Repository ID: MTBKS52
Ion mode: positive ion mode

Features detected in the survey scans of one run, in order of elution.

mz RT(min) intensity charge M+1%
461.273 4.15 1.4e1 - -
592.110 4.16 7.1e1 2 57
569.153 4.16 5.7e1 - -
591.611 4.16 4.5e1 - -
1185.229 4.16 3.5e1 - -
603.118 4.16 2.6e1 - -
664.074 4.17 5.9e1 - -
587.141 4.17 5.3e1 - -
128.958 4.18 2.0e1 - -
335.145 4.19 2.6e1 - -
469.185 4.19 1.2e1 - -
113.966 4.20 5.2e1 - -
330.243 4.22 4.3e1 - -
177.057 4.22 2.4e1 - -
158.009 4.23 1.5e1 - -
141.962 4.24 6.9e1 - -
581.164 4.24 1.3e1 - -
235.553 4.25 2.3e1 - -
102.093 4.25 1.8e1 - -
529.044 4.26 3.3e1 - -
650.089 4.27 5.1e1 - -
1190.320 4.28 6.3e1 - -
1838.396 4.28 4.7e1 - -
1839.425 4.28 3.1e1 - -
646.086 4.28 1.7e1 - -
614.147 4.28 1.6e1 - -
619.130 4.29 1.9e1 - -
757.213 4.29 1.7e1 - -
651.089 4.30 4.8e1 - -
1240.241 4.30 1.7e1 - -
647.087 4.30 1.3e1 - -
648.587 4.30 1.3e1 1 62
634.130 4.30 2.3e1 - -
612.146 4.30 1.8e1 - -
279.175 4.31 6.1e1 - -
557.242 4.31 1.2e1 - -
128.952 4.32 2.3e1 - -
209.089 4.33 1.6e1 - -
158.964 4.34 6.1e1 - -
608.965 4.35 4.9e1 3 108
593.146 4.35 3.7e1 - -
113.966 4.35 4.5e1 - -
186.960 4.35 1.6e1 - -
197.086 4.37 6.5e1 - -
105.034 4.37 5.3e1 - -
810.113 4.38 6.9e1 - -
202.092 4.38 6.1e1 - -
812.113 4.38 4.1e1 1 74
779.180 4.39 3.5e1 - -
665.109 4.39 2.2e1 - -
542.204 4.39 1.5e1 - -
771.212 4.40 6.6e1 - -
1436.292 4.40 1.8e1 - -
651.635 4.41 1.9e1 - -
464.134 4.41 6.5e1 - -
801.191 4.41 3.9e1 - -
819.190 4.42 6.6e1 - -
1873.544 4.42 4.7e1 - -
753.047 4.42 1.4e1 - -
841.128 4.43 4.6e1 - -
340.051 4.44 2.4e1 - -
840.107 4.44 2.3e1 - -
303.043 4.46 1.1e1 - -
111.020 4.46 2.8e1 - -
186.957 4.46 1.4e1 - -
484.243 4.50 3.5e1 - -
374.235 4.51 4.5e1 - -
112.016 4.51 1.8e1 - -
186.962 4.51 1.7e1 - -
597.174 4.52 4.2e1 1 34
102.093 4.52 2.7e1 - -
332.224 4.52 6.9e1 - -
682.150 4.52 6.3e1 - -
110.019 4.52 1.2e1 - -
580.175 4.53 4.4e1 1 50
130.967 4.55 2.9e1 - -
665.667 4.56 1.3e1 - -
496.221 4.57 4.9e1 - -
772.372 4.57 2.1e1 - -
159.973 4.57 1.1e1 - -
128.955 4.58 3.3e1 - -
461.770 4.59 5.0e1 2 59
577.156 4.59 4.8e1 1 55
100.509 4.60 1.3e1 - -
581.151 4.61 5.2e1 - -
363.144 4.61 3.9e1 - -
481.230 4.61 2.2e1 - -
163.134 4.62 4.7e1 - -
107.072 4.62 2.0e1 - -
233.084 4.63 4.8e1 - -
110.018 4.63 1.6e1 - -
356.231 4.63 4.0e1 - -
565.152 4.63 2.7e1 - -
670.189 4.64 3.9e1 - -
369.123 4.64 2.8e1 - -
609.179 4.65 6.6e1 - -
115.967 4.66 1.6e1 - -
596.177 4.68 4.5e1 - -
351.997 4.68 2.4e1 - -
185.988 4.71 1.1e1 - -
